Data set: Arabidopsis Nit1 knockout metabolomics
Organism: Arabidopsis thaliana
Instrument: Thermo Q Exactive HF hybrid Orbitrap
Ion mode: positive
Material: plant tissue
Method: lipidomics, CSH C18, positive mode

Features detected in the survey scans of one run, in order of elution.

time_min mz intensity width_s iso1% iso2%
4.07 806.580 1.1e6 3 67 -
4.07 214.099 1.0e6 9 - -
4.07 436.343 8.2e5 6 - -
4.07 160.076 7.9e5 3 - -
4.07 781.555 6.4e5 4 - -
4.07 200.074 6.4e5 10 - -
4.08 769.487 4.6e6 5 45 -
4.08 959.572 2.1e6 5 56 21
4.08 366.264 8.3e5 10 - -
4.08 156.113 7.6e5 10 - -
4.08 622.445 6.7e5 2 - -
4.08 780.481 1.8e6 3 47 19
4.08 752.532 6.9e5 3 59 -
4.08 816.577 5.1e5 3 54 -
4.09 742.539 3.1e6 3 24 -
4.09 768.565 2.6e6 2 44 12
4.09 561.452 2.0e6 2 42 -
4.09 236.168 1.5e6 13 - -
4.09 722.535 1.4e6 2 50 -
4.09 300.145 8.6e5 10 - -
4.09 561.489 7.4e5 3 37 -
4.09 748.550 6.6e5 2 56 -
4.09 798.565 6.2e5 3 57 -
4.09 757.488 5.7e5 2 - -
4.09 800.581 5.2e5 3 39 -
4.10 205.086 4.5e6 16 16 -
4.10 785.514 9.6e5 6 36 -
4.10 838.545 7.2e5 3 45 -
4.11 141.001 3.7e6 19 7 5
4.11 324.217 3.3e6 7 22 -
4.11 806.534 1.9e6 3 51 -
4.11 163.133 1.7e6 19 - -
4.11 216.095 8.2e5 13 - -
4.11 236.074 7.3e5 9 - -
4.11 160.023 5.1e5 9 - -
4.12 403.771 2.6e6 3 51 -
4.12 301.141 1.5e6 5 - -
4.12 776.521 3.8e6 3 43 -
4.12 795.503 1.5e6 4 52 18
4.12 750.506 1.4e6 2 33 -
4.12 232.120 1.2e6 13 - -
4.13 214.078 1.4e6 14 - -
4.13 217.089 1.1e6 13 - -
4.13 281.165 5.7e5 10 - -
4.13 214.074 4.8e5 6 - -
4.14 776.233 2.6e6 2 77 62
4.14 724.492 1.9e6 3 36 -
4.14 968.633 8.2e5 3 59 -
4.14 521.457 7.6e5 2 - -
4.14 182.128 7.0e5 2 - -
4.14 738.530 6.0e5 4 - -
4.14 182.133 4.9e5 2 - -
4.15 418.390 6.0e5 2 - -
4.15 893.591 5.8e5 2 - -
4.15 806.559 1.6e6 2 - -
4.15 812.580 1.1e6 3 51 -
4.15 233.112 4.8e5 10 - -
4.16 767.485 4.8e6 4 47 -
4.16 904.600 4.0e6 2 46 -
4.16 188.631 2.2e6 3 - -
4.16 188.637 1.5e6 3 - -
4.16 190.629 1.4e6 3 - -
4.16 214.102 1.1e6 9 - -
4.16 143.369 1.1e6 3 - -
4.16 188.882 1.1e6 3 - -
4.16 698.477 9.6e5 2 - -
4.16 190.634 9.0e5 3 - -
4.16 832.610 8.3e5 2 50 -
4.16 143.373 7.5e5 3 - -
4.16 188.888 7.2e5 3 - -
4.16 716.525 6.8e5 4 46 -
4.16 313.274 6.4e5 2 - -
4.16 748.540 6.3e5 2 - -
4.16 184.074 5.8e5 3 - -
4.16 190.880 5.8e5 2 - -
4.17 670.470 8.8e5 2 - -
4.17 415.225 6.0e5 2 - -
4.17 159.031 8.2e5 9 - -
4.18 686.476 2.3e6 3 39 16
4.18 433.332 8.9e5 2 - -
4.19 787.477 1.6e6 2 55 -
4.19 192.872 4.8e5 1 - -
4.19 793.559 4.8e6 2 - -
4.19 191.890 3.6e6 2 - -
4.19 788.545 2.7e6 2 53 -
4.19 731.511 2.6e6 2 - -
4.19 599.505 2.4e6 2 35 -
4.19 810.539 1.8e6 2 46 -
4.19 146.864 1.5e6 2 - -
4.19 836.627 1.3e6 2 67 -
4.19 604.493 1.3e6 2 - -
4.19 809.558 1.1e6 4 - -
4.19 772.547 1.0e6 2 - -
4.19 146.868 8.7e5 2 - -
4.19 192.140 8.5e5 3 - -
4.19 340.358 8.3e5 2 - -
4.19 304.214 8.0e5 3 - -
4.19 822.567 8.0e5 2 - -
4.19 233.190 6.6e5 2 - -
4.20 337.274 3.9e6 3 28 -
4.20 307.227 3.0e6 2 - -
4.20 447.347 8.6e5 4 - -
4.20 350.255 7.9e5 2 - -
4.20 235.206 7.7e5 1 - -
4.20 798.562 6.0e5 2 - -
4.21 808.558 1.9e6 3 - -
4.21 547.473 1.2e6 2 - -
4.21 308.231 1.1e6 2 - -
4.22 736.514 1.6e6 2 - -
4.23 257.211 3.4e6 3 - -
4.23 439.379 2.2e6 3 - -
4.23 304.210 1.8e6 4 - -
4.24 184.074 4.4e6 3 - -
4.24 786.579 2.0e6 3 - -
4.25 686.477 2.5e6 3 - -
4.25 239.154 1.5e6 2 - -
4.26 961.589 2.6e6 2 - -
4.27 587.505 9.5e5 2 - -
4.28 712.494 5.1e6 5 45 -
4.28 429.373 3.8e6 2 - -
4.28 451.358 3.7e6 3 - -
4.28 261.221 1.5e6 3 - -
4.28 337.274 3.5e6 4 13 -
4.28 333.243 3.3e6 3 - -
4.28 153.368 3.0e6 4 - -
4.28 153.372 2.4e6 3 - -
4.28 497.311 2.0e6 2 - -
4.28 863.646 1.4e6 3 - -
4.28 543.406 1.3e6 2 - -
4.28 489.357 1.2e6 3 - -
4.28 153.622 8.5e5 4 - -
4.29 757.524 3.0e6 4 57 -
4.29 304.214 1.9e6 3 - -
4.29 954.615 1.6e6 2 - -
4.29 153.619 1.1e6 4 - -
4.30 792.163 2.2e6 3 45 -
4.30 503.374 1.6e6 2 - -
4.31 630.509 2.4e6 4 - -
4.31 799.525 2.3e6 4 - -
4.31 862.641 1.7e6 4 - -
4.32 819.572 2.7e6 6 - -
4.32 425.802 4.1e6 3 63 -
4.32 143.373 1.4e6 3 - -
4.32 311.259 9.3e5 2 - -
4.33 190.629 2.5e6 3 - -
4.33 918.615 2.2e6 3 74 -
4.33 767.485 2.1e6 2 49 -
4.33 143.369 2.0e6 3 - -
4.33 190.634 1.6e6 3 - -
4.33 417.316 1.5e6 3 - -
4.33 190.880 1.1e6 2 - -
4.33 143.620 8.3e5 2 - -
4.33 832.606 7.3e5 2 - -
4.33 190.885 7.3e5 3 - -
4.34 790.562 4.0e6 3 49 -
4.34 143.877 7.6e5 3 - -
4.34 208.880 5.6e5 2 - -
4.34 213.387 5.5e5 2 - -
4.34 144.124 5.2e5 2 - -
4.35 447.348 1.3e6 2 - -
4.35 143.873 1.1e6 3 - -
4.35 213.136 8.4e5 3 - -
4.36 416.389 8.7e5 2 - -
4.37 752.523 5.0e6 3 41 -
4.37 184.629 4.0e6 2 - -
4.37 641.515 3.0e6 3 51 -
4.37 597.488 2.8e6 3 54 -
4.37 184.874 2.5e6 2 - -
4.37 184.880 1.7e6 2 - -
4.37 774.565 1.6e6 2 - -
4.37 304.208 6.5e5 4 - -
4.37 738.139 5.9e5 1 - -
4.37 825.614 5.7e5 2 - -
4.37 185.125 5.6e5 2 - -
4.37 601.426 5.5e5 3 - -
4.37 903.566 4.9e5 2 - -
4.38 462.147 7.5e5 4 - -
4.38 214.102 1.2e6 3 - -
4.38 341.306 6.3e5 2 - -
4.39 716.569 3.2e6 3 49 16
4.40 930.617 2.6e6 2 54 20
4.40 760.487 2.3e6 2 43 -
4.40 944.632 1.7e6 3 62 27
4.40 438.504 1.5e6 2 30 -
4.40 549.488 8.9e5 3 - -
4.40 925.533 8.7e5 4 70 36
4.40 702.552 7.6e5 2 47 -
4.40 857.517 7.4e5 5 52 -
4.40 233.112 5.1e5 13 - -
4.40 280.163 5.2e6 15 - -
4.40 411.786 3.0e6 3 55 -
4.40 949.588 1.5e6 3 41 29
4.40 702.508 8.5e5 3 38 22
4.40 182.632 6.5e5 3 - -
4.41 935.572 2.9e6 3 49 18
4.41 771.502 1.3e6 2 40 8
4.42 798.522 3.1e6 5 28 -
4.42 785.519 3.0e6 3 48 13
4.42 911.572 1.8e6 3 48 16
4.42 905.580 1.6e6 3 50 -
